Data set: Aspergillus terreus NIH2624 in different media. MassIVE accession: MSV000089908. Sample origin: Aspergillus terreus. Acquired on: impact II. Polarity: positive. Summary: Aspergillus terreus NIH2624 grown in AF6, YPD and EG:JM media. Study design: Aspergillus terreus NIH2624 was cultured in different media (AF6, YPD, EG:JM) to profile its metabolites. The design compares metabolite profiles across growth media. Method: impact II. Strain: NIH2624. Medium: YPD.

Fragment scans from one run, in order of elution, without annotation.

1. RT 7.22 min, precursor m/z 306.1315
[119.068,14]; [124.107,17]; [141.065,16]; [143.067,20]; [151.118,55]; [158.091,100]; [159.094,14]; [165.132,21]; [172.107,22]; [172.857,15]; [186.086,85]; [200.103,70]; [210.088,18]; [228.098,50]; [231.077,16]; [232.083,40]; [234.124,47]; [260.081,18]; [262.120,33]; [275.196,15]; [283.201,31]; [303.281,17]

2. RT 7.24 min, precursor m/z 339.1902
[136.107,11]; [138.049,100]; [138.085,31]; [138.121,34]; [148.107,19]; [152.102,37]; [165.134,16]; [166.080,11]; [166.118,25]; [178.119,17]; [180.097,40]; [194.113,28]; [196.128,12]; [207.109,21]; [235.141,12]; [240.229,66]; [261.076,37]; [262.195,12]; [307.199,47]; [308.203,32]; [315.173,21]; [335.190,13]

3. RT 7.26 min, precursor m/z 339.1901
[138.049,100]; [138.085,32]; [138.122,18]; [152.101,30]; [155.103,11]; [162.086,10]; [165.062,11]; [165.134,19]; [176.102,12]; [180.097,74]; [183.090,11]; [194.112,18]; [223.140,10]; [240.229,43]; [261.076,11]; [267.168,34]; [279.074,16]; [307.198,24]; [308.203,18]; [308.292,18]; [315.172,22]; [335.195,11]

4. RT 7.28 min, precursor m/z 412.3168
[140.137,10]; [152.101,4]; [154.154,100]; [155.157,13]; [180.097,9]; [193.985,4]; [194.113,8]; [209.982,4]; [237.977,3]; [238.049,9]; [240.120,5]; [250.140,3]; [253.225,17]; [265.187,3]; [267.241,48]; [268.242,6]; [299.230,5]; [306.277,3]; [308.293,4]; [323.172,6]; [339.191,4]; [369.180,3]

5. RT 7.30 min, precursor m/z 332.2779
[140.137,26]; [148.107,31]; [160.107,8]; [165.061,24]; [166.119,8]; [176.101,24]; [178.118,9]; [186.144,51]; [188.138,24]; [193.129,8]; [198.145,7]; [221.124,27]; [227.197,30]; [231.182,7]; [234.146,17]; [235.141,14]; [246.132,10]; [261.193,27]; [279.131,24]; [289.189,9]; [307.199,100]; [308.203,11]

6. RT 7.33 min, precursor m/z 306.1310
[121.023,3]; [138.122,73]; [139.126,3]; [141.063,3]; [143.067,3]; [151.117,3]; [156.077,4]; [158.091,14]; [159.094,3]; [165.133,100]; [166.136,4]; [169.061,3]; [177.085,3]; [186.086,14]; [187.092,3]; [200.103,11]; [210.086,7]; [213.052,3]; [228.097,9]; [237.193,6]; [283.199,67]; [284.203,4]

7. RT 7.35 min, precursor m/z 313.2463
[109.070,3]; [138.122,67]; [139.125,6]; [140.137,3]; [151.118,4]; [154.154,3]; [165.133,100]; [166.137,12]; [200.161,3]; [237.193,6]; [283.199,53]; [284.202,12]

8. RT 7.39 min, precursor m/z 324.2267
[109.070,3]; [138.122,87]; [139.125,9]; [154.153,4]; [165.134,90]; [166.137,10]; [200.161,3]; [251.209,10]; [297.215,100]; [298.219,19]

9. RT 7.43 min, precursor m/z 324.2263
[109.070,2]; [138.122,74]; [139.125,9]; [149.091,2]; [154.155,2]; [165.133,87]; [166.136,9]; [179.138,2]; [200.160,4]; [251.209,10]; [279.089,2]; [297.215,100]; [298.218,19]

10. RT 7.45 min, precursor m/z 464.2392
[118.082,14]; [141.953,14]; [142.080,13]; [154.118,12]; [160.070,22]; [188.067,18]; [194.111,19]; [204.134,20]; [244.259,13]; [255.110,22]; [259.142,33]; [269.127,13]; [273.158,61]; [274.161,12]; [275.135,12]; [287.137,15]; [302.158,11]; [305.149,69]; [306.152,11]; [309.159,28]; [319.162,100]; [320.167,25]

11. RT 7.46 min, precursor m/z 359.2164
[125.091,10]; [128.065,11]; [130.080,10]; [137.091,10]; [138.122,15]; [140.103,15]; [141.085,9]; [148.106,13]; [154.119,13]; [156.060,32]; [156.097,12]; [170.112,16]; [194.091,10]; [198.108,11]; [200.103,14]; [204.098,100]; [204.133,18]; [273.143,9]; [275.199,9]; [293.210,11]; [298.272,18]; [299.192,9]

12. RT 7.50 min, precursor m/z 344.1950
[124.106,66]; [133.096,12]; [135.074,9]; [151.118,85]; [153.087,7]; [154.154,16]; [155.100,17]; [156.076,7]; [172.129,9]; [188.138,19]; [199.117,8]; [200.160,76]; [201.162,8]; [212.140,14]; [227.196,10]; [234.146,26]; [240.228,100]; [241.232,12]; [261.219,11]; [308.292,11]; [317.184,48]; [318.188,9]

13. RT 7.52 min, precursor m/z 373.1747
[138.050,6]; [155.102,5]; [159.111,5]; [166.116,6]; [176.010,8]; [178.117,5]; [179.138,4]; [180.097,7]; [186.086,7]; [196.071,28]; [197.074,6]; [214.082,100]; [215.084,13]; [221.125,12]; [228.136,4]; [230.113,5]; [268.261,5]; [313.116,5]; [341.184,20]; [342.188,13]; [369.180,9]; [370.185,6]

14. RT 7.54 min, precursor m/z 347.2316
[120.076,4]; [154.154,38]; [155.157,5]; [188.139,3]; [200.160,100]; [201.164,14]

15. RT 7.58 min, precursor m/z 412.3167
[124.107,5]; [140.138,5]; [151.117,8]; [152.065,3]; [154.153,100]; [155.157,12]; [165.134,3]; [184.072,3]; [199.177,4]; [212.044,3]; [223.177,7]; [226.050,6]; [234.146,6]; [252.156,4]; [253.226,9]; [254.096,4]; [267.241,40]; [268.136,3]; [268.245,5]; [299.231,3]; [382.268,8]; [384.207,4]

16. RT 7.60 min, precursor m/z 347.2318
[120.076,5]; [154.154,42]; [155.157,4]; [188.139,4]; [200.160,100]; [201.163,11]

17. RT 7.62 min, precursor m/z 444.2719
[140.102,5]; [154.154,5]; [158.112,5]; [169.129,5]; [172.107,17]; [188.139,10]; [188.160,7]; [195.146,10]; [209.161,11]; [227.172,14]; [239.172,26]; [241.151,26]; [253.188,21]; [253.225,5]; [255.167,17]; [269.146,6]; [281.181,6]; [285.179,100]; [286.183,12]; [299.194,67]; [300.198,9]; [347.231,6]

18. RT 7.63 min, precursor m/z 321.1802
[138.123,14]; [147.050,9]; [148.106,25]; [164.053,13]; [165.061,88]; [165.133,18]; [193.129,13]; [207.110,18]; [219.170,22]; [221.124,18]; [229.167,9]; [247.104,25]; [247.177,47]; [261.121,11]; [265.116,100]; [266.117,13]; [279.132,34]; [280.132,10]; [293.184,87]; [294.187,11]; [297.215,11]; [321.179,34]

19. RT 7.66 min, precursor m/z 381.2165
[120.075,4]; [132.076,3]; [138.049,4]; [140.138,2]; [166.118,2]; [178.081,2]; [188.139,51]; [189.143,7]; [194.113,12]; [222.108,5]; [234.145,100]; [235.148,13]; [239.209,2]; [336.249,3]

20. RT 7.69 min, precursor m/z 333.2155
[140.139,8]; [145.095,6]; [155.102,15]; [164.052,15]; [164.869,8]; [165.061,20]; [168.863,7]; [174.123,27]; [186.144,25]; [187.149,7]; [188.139,13]; [204.072,12]; [220.130,14]; [221.125,10]; [233.125,11]; [234.144,11]; [235.142,8]; [261.120,33]; [261.193,7]; [279.132,100]; [280.135,18]; [307.200,35]

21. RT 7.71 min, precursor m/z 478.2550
[174.087,17]; [229.129,7]; [239.173,8]; [243.147,11]; [245.161,9]; [255.109,8]; [259.179,7]; [273.157,37]; [274.161,9]; [275.137,19]; [285.179,27]; [287.172,23]; [289.153,18]; [299.146,7]; [301.152,15]; [319.164,100]; [320.166,13]; [321.173,7]; [327.180,8]; [333.180,73]; [334.182,15]; [349.159,9]

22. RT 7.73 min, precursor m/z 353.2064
[126.050,11]; [138.050,73]; [139.053,12]; [148.107,7]; [152.102,23]; [154.154,7]; [164.053,39]; [166.118,43]; [167.120,6]; [168.134,6]; [176.102,11]; [182.092,10]; [194.113,100]; [195.116,12]; [196.129,11]; [219.109,8]; [236.113,21]; [255.109,8]; [264.107,9]; [281.162,7]; [290.114,8]; [327.168,21]

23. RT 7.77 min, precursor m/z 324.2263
[109.070,2]; [138.122,64]; [139.126,8]; [140.137,4]; [154.154,4]; [165.134,100]; [166.137,10]; [251.209,5]; [297.215,61]; [298.218,12]

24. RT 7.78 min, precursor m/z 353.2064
[124.107,7]; [138.050,15]; [138.122,78]; [152.065,13]; [152.101,32]; [154.117,4]; [154.154,5]; [164.054,5]; [165.134,100]; [166.118,86]; [167.121,12]; [168.133,4]; [176.102,11]; [179.138,4]; [194.113,98]; [195.117,10]; [196.128,9]; [223.141,5]; [234.144,6]; [236.113,4]; [285.191,5]; [331.200,83]

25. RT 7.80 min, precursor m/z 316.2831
[133.095,18]; [145.095,16]; [147.111,22]; [148.114,13]; [149.127,17]; [154.154,60]; [155.101,12]; [155.155,12]; [161.128,15]; [162.123,27]; [164.066,14]; [179.137,29]; [200.160,100]; [201.164,24]; [219.169,26]; [220.129,29]; [220.174,20]; [236.160,17]; [255.230,15]; [256.260,19]; [270.277,54]; [271.281,13]

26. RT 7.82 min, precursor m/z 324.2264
[109.071,2]; [138.122,59]; [139.126,5]; [140.138,5]; [154.154,3]; [162.123,3]; [165.134,100]; [166.137,10]; [167.149,3]; [251.209,4]; [297.215,52]; [298.218,9]

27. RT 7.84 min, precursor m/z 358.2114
[133.094,3]; [138.122,56]; [139.125,8]; [149.091,3]; [165.134,100]; [166.137,11]; [169.117,4]; [170.091,2]; [172.107,17]; [173.128,2]; [188.139,5]; [199.118,18]; [200.121,3]; [212.139,2]; [234.145,4]; [247.202,2]; [275.198,5]; [285.193,4]; [293.208,5]; [331.200,68]; [332.203,13]

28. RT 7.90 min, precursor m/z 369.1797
[164.053,23]; [178.069,10]; [182.092,21]; [194.065,16]; [200.102,8]; [210.087,12]; [212.103,8]; [222.060,100]; [223.064,14]; [232.117,12]; [233.124,10]; [250.128,36]; [251.131,9]; [255.109,17]; [261.120,14]; [268.261,10]; [278.124,22]; [295.177,14]; [308.293,15]; [341.184,50]; [342.187,16]; [369.181,64]

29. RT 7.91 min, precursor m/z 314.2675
[123.076,7]; [133.095,7]; [135.111,10]; [147.111,8]; [149.127,13]; [150.097,7]; [151.106,11]; [155.101,17]; [160.108,12]; [161.126,14]; [163.143,7]; [169.118,11]; [172.127,7]; [179.139,18]; [193.153,8]; [195.134,11]; [200.160,7]; [209.112,22]; [219.171,20]; [255.229,100]; [256.233,12]; [277.214,11]

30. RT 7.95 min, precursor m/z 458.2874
[132.096,4]; [140.103,6]; [158.112,6]; [170.113,6]; [172.090,4]; [209.161,15]; [215.135,10]; [226.050,4]; [227.055,4]; [253.189,18]; [255.167,23]; [256.172,4]; [268.058,5]; [268.098,4]; [270.242,3]; [272.291,3]; [277.213,4]; [281.182,4]; [283.162,4]; [299.195,100]; [300.199,14]; [366.169,4]

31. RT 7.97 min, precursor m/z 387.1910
[129.097,12]; [149.017,50]; [152.101,23]; [155.101,15]; [161.093,12]; [161.127,14]; [166.118,28]; [167.121,15]; [186.088,23]; [194.113,20]; [196.129,16]; [200.106,19]; [206.148,14]; [213.161,17]; [226.119,28]; [228.096,13]; [228.157,16]; [240.099,14]; [242.151,100]; [243.154,30]; [257.127,14]; [319.206,12]

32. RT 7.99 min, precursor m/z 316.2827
[119.080,8]; [121.096,10]; [123.111,15]; [133.096,10]; [135.112,8]; [137.090,7]; [141.122,5]; [145.095,6]; [147.111,14]; [149.128,9]; [155.102,12]; [161.128,9]; [162.130,6]; [184.072,25]; [189.159,5]; [198.086,9]; [219.170,16]; [219.206,12]; [245.224,7]; [255.229,100]; [256.232,23]; [263.235,9]

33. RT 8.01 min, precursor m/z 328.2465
[121.095,32]; [123.075,23]; [133.095,36]; [135.111,48]; [140.138,16]; [145.096,20]; [147.111,30]; [151.107,38]; [153.122,76]; [154.154,38]; [161.128,24]; [163.107,43]; [165.122,100]; [166.126,21]; [171.112,18]; [179.138,37]; [181.117,88]; [195.132,17]; [249.218,18]; [259.202,21]; [277.214,58]; [278.218,19]

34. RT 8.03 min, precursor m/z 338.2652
[147.076,21]; [148.109,17]; [154.118,21]; [155.102,19]; [166.117,28]; [193.129,24]; [194.112,23]; [198.125,18]; [198.144,18]; [221.124,26]; [240.229,32]; [248.122,21]; [256.058,17]; [261.195,19]; [262.141,100]; [263.145,21]; [278.136,42]; [279.131,40]; [290.138,24]; [307.199,62]; [335.195,44]; [336.247,76]

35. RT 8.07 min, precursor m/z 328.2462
[121.095,31]; [123.075,16]; [133.096,36]; [135.075,27]; [135.111,28]; [137.089,16]; [145.095,17]; [147.112,19]; [149.091,28]; [151.106,34]; [153.122,30]; [155.102,28]; [161.128,21]; [163.106,34]; [165.123,81]; [167.139,21]; [179.138,100]; [181.117,39]; [195.134,27]; [247.200,22]; [249.216,22]; [277.212,31]

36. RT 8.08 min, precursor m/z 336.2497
[142.116,15]; [148.106,43]; [154.154,30]; [158.023,13]; [159.111,13]; [164.054,14]; [165.061,84]; [166.062,22]; [175.118,24]; [176.101,25]; [178.118,17]; [193.129,44]; [220.127,26]; [221.125,86]; [261.123,17]; [261.193,32]; [262.141,16]; [262.194,13]; [279.132,56]; [307.201,100]; [308.202,35]; [336.250,60]

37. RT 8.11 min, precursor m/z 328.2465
[121.096,9]; [133.096,20]; [135.075,18]; [135.111,8]; [139.070,9]; [141.085,9]; [147.111,9]; [149.090,18]; [151.107,20]; [161.090,10]; [167.101,8]; [168.134,10]; [179.138,98]; [180.141,14]; [181.154,9]; [182.092,9]; [195.133,35]; [247.203,11]; [259.202,9]; [277.215,17]; [284.292,100]; [285.296,8]

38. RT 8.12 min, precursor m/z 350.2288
[129.103,13]; [137.040,17]; [154.153,22]; [155.103,12]; [155.156,11]; [157.097,19]; [163.107,18]; [166.080,15]; [172.857,16]; [173.130,15]; [183.030,13]; [194.113,18]; [200.160,100]; [206.113,25]; [218.090,26]; [224.981,11]; [227.197,13]; [234.107,52]; [234.142,15]; [235.109,14]; [248.122,41]; [291.195,13]

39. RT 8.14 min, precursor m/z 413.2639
[140.137,21]; [154.153,71]; [154.997,24]; [180.098,17]; [181.014,21]; [183.029,25]; [194.112,40]; [197.045,28]; [212.124,28]; [225.042,45]; [226.048,49]; [226.249,24]; [227.056,100]; [228.060,21]; [229.141,41]; [239.057,47]; [244.062,24]; [253.225,22]; [254.090,18]; [268.190,23]; [272.056,18]; [411.304,21]

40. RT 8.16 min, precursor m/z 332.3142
[165.061,2]; [261.193,2]; [284.292,100]; [285.295,21]; [307.199,4]; [314.305,4]; [332.314,15]

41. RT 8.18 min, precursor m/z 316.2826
[119.081,27]; [121.096,73]; [123.111,45]; [133.095,36]; [135.112,35]; [147.112,38]; [149.092,31]; [149.128,43]; [153.121,29]; [155.102,49]; [155.137,30]; [161.128,39]; [172.128,27]; [173.128,25]; [219.170,36]; [254.282,55]; [255.230,87]; [255.284,23]; [261.221,32]; [271.084,82]; [298.308,100]; [299.313,23]

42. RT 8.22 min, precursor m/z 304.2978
[200.863,2]; [212.233,100]; [213.237,18]; [214.240,2]; [304.298,21]

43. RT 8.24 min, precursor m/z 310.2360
[169.117,15]; [172.128,11]; [220.127,13]; [231.207,12]; [233.223,10]; [243.207,18]; [247.202,32]; [249.219,11]; [261.219,44]; [265.213,17]; [275.198,48]; [277.214,59]; [278.246,14]; [279.230,100]; [292.225,23]; [293.209,88]; [294.212,18]; [294.240,14]; [295.224,30]; [296.256,26]; [296.292,47]; [310.236,12]

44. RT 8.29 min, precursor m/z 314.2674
[121.096,97]; [123.111,67]; [133.096,51]; [135.111,36]; [137.090,36]; [145.095,37]; [147.112,72]; [149.128,48]; [151.106,58]; [153.121,36]; [155.101,84]; [159.016,100]; [161.127,46]; [163.145,41]; [165.123,53]; [169.117,40]; [179.139,52]; [219.171,59]; [233.223,37]; [255.229,84]; [261.218,66]; [296.290,53]

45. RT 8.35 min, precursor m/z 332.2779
[119.080,17]; [121.097,14]; [125.091,11]; [133.095,15]; [135.111,20]; [145.097,12]; [155.101,34]; [158.091,11]; [159.015,22]; [167.104,13]; [172.857,13]; [179.140,19]; [180.097,16]; [228.098,97]; [229.100,22]; [241.107,14]; [249.830,10]; [269.245,12]; [277.834,12]; [284.162,100]; [284.292,23]; [285.166,24]

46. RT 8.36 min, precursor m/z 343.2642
[125.092,18]; [128.101,26]; [131.081,30]; [133.096,19]; [138.086,25]; [139.070,41]; [141.084,16]; [147.111,19]; [153.086,23]; [154.154,100]; [155.101,62]; [156.097,20]; [158.112,16]; [170.113,21]; [173.128,20]; [181.165,60]; [227.143,23]; [240.229,92]; [245.223,16]; [255.175,24]; [283.263,20]; [296.291,32]

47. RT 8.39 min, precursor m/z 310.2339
[119.079,23]; [121.096,31]; [133.095,29]; [135.074,23]; [135.112,38]; [145.095,24]; [147.112,26]; [149.091,24]; [155.102,40]; [159.016,99]; [163.106,21]; [165.122,53]; [169.117,26]; [173.128,23]; [193.118,29]; [193.155,23]; [206.113,29]; [247.203,100]; [261.219,24]; [275.200,24]; [293.211,39]; [296.294,21]

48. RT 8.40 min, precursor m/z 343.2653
[121.095,24]; [133.096,12]; [139.070,28]; [141.085,21]; [154.153,12]; [155.102,21]; [156.097,27]; [161.127,12]; [163.143,20]; [170.112,11]; [181.166,11]; [240.229,60]; [241.160,13]; [255.227,24]; [261.217,21]; [269.192,11]; [281.161,15]; [283.262,12]; [296.293,100]; [297.297,30]; [340.353,13]; [341.356,11]

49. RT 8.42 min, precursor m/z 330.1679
[155.101,100]; [168.133,13]; [170.113,15]; [172.128,22]; [231.206,16]; [245.223,24]; [250.177,38]; [259.203,18]; [261.219,13]; [263.234,31]; [264.238,12]; [275.197,18]; [277.213,92]; [278.217,15]; [280.262,25]; [282.204,32]; [282.277,13]; [284.161,16]; [292.226,13]; [293.208,21]; [294.240,37]; [328.211,16]

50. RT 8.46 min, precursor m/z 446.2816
[118.082,5]; [208.059,4]; [229.141,3]; [242.043,4]; [267.152,4]; [277.014,3]; [283.034,3]; [284.125,12]; [291.205,6]; [304.977,5]; [306.088,3]; [308.973,4]; [327.063,15]; [336.220,3]; [349.167,4]; [354.218,81]; [355.220,18]; [356.217,16]; [357.220,5]; [363.038,8]; [369.297,4]; [446.282,100]

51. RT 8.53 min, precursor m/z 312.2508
[119.080,4]; [121.094,4]; [131.079,7]; [133.096,4]; [135.111,5]; [145.096,9]; [147.111,4]; [149.091,21]; [151.106,3]; [159.016,7]; [159.112,4]; [163.107,11]; [165.121,5]; [169.119,6]; [179.138,12]; [181.117,5]; [191.101,3]; [193.156,6]; [247.203,100]; [248.206,19]; [275.199,7]; [293.209,4]

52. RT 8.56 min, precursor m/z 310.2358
[119.080,2]; [121.095,4]; [131.079,5]; [135.075,2]; [135.111,3]; [145.096,6]; [147.111,3]; [149.091,17]; [150.093,2]; [159.015,3]; [159.111,3]; [163.107,6]; [169.117,3]; [179.138,12]; [191.102,3]; [193.154,2]; [195.133,3]; [229.192,3]; [247.202,100]; [248.206,21]; [249.209,3]; [275.199,7]

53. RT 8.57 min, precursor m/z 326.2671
[119.080,48]; [121.096,34]; [123.111,65]; [133.096,73]; [135.112,63]; [137.090,48]; [147.111,100]; [149.090,45]; [149.127,38]; [151.106,31]; [159.015,34]; [161.126,34]; [165.123,46]; [175.142,42]; [179.138,76]; [189.159,36]; [195.134,35]; [209.114,36]; [231.205,33]; [245.223,36]; [247.202,39]; [277.214,38]

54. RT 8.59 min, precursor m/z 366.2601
[152.050,15]; [176.138,20]; [192.094,19]; [194.110,46]; [195.114,15]; [199.166,15]; [219.079,15]; [239.104,13]; [250.084,33]; [251.090,12]; [253.090,12]; [253.997,13]; [268.263,18]; [276.138,17]; [304.130,17]; [318.240,13]; [320.253,100]; [321.258,17]; [322.310,18]; [324.325,36]; [350.139,13]; [364.226,15]

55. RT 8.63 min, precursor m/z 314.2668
[119.079,28]; [121.096,38]; [123.074,19]; [131.082,21]; [133.096,19]; [135.111,20]; [147.111,19]; [149.091,71]; [155.101,41]; [159.015,60]; [163.107,29]; [163.142,21]; [169.117,35]; [179.139,44]; [180.140,21]; [183.133,42]; [197.151,24]; [219.169,24]; [247.202,72]; [248.205,100]; [255.229,46]; [261.219,22]

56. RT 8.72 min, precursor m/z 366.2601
[151.070,2]; [152.050,4]; [154.118,2]; [176.139,3]; [180.975,2]; [194.111,4]; [197.973,2]; [226.156,2]; [253.994,2]; [256.225,3]; [268.261,6]; [280.148,3]; [320.254,100]; [321.258,18]; [322.260,4]; [324.324,5]; [366.259,12]

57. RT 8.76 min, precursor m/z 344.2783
[119.080,13]; [121.095,12]; [123.111,14]; [133.095,24]; [135.111,10]; [137.126,10]; [141.122,17]; [147.112,29]; [151.107,9]; [151.143,9]; [155.101,9]; [161.127,25]; [163.142,10]; [175.143,19]; [177.159,9]; [189.159,13]; [219.207,13]; [240.229,10]; [245.223,42]; [263.234,20]; [283.261,100]; [284.265,20]

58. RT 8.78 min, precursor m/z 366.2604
[152.052,2]; [178.960,4]; [180.976,4]; [182.955,2]; [194.111,7]; [196.970,3]; [210.005,2]; [268.261,3]; [309.275,3]; [318.241,2]; [320.254,100]; [321.258,21]; [322.258,3]; [324.324,5]; [366.260,13]

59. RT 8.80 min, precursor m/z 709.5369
[320.254,13]; [321.257,3]; [366.260,100]; [367.264,22]; [368.266,3]

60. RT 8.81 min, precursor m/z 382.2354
[142.117,4]; [155.066,4]; [155.984,4]; [180.096,4]; [190.083,11]; [190.153,4]; [194.110,5]; [200.053,4]; [212.104,4]; [220.050,6]; [225.042,6]; [226.052,4]; [247.129,4]; [258.918,5]; [262.144,4]; [283.261,100]; [284.263,6]; [312.292,5]; [327.043,5]; [332.216,7]; [336.249,6]; [355.202,8]

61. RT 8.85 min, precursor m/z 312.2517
[121.097,9]; [123.075,9]; [123.113,11]; [133.096,11]; [135.075,10]; [145.096,14]; [147.110,9]; [149.091,15]; [155.101,14]; [159.111,10]; [161.128,9]; [165.122,12]; [169.118,17]; [179.138,19]; [193.155,10]; [195.135,8]; [237.876,9]; [247.202,100]; [248.206,27]; [255.228,15]; [275.198,17]; [293.210,10]

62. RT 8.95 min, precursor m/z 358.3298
[121.095,18]; [141.085,10]; [142.116,13]; [145.095,10]; [155.103,15]; [161.090,11]; [166.117,12]; [169.119,15]; [179.139,11]; [195.134,13]; [202.066,12]; [219.171,10]; [243.208,10]; [247.200,10]; [275.198,19]; [279.228,12]; [293.210,13]; [297.277,100]; [298.280,32]; [308.292,10]; [316.190,10]; [324.358,12]

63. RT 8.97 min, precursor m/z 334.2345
[119.084,14]; [121.095,15]; [151.107,14]; [155.101,26]; [155.991,13]; [165.124,16]; [170.113,18]; [172.858,14]; [190.867,22]; [197.152,14]; [210.876,20]; [220.126,26]; [227.197,15]; [235.083,17]; [240.265,100]; [241.271,14]; [254.866,22]; [267.840,42]; [277.836,45]; [285.849,15]; [332.328,43]; [334.237,22]
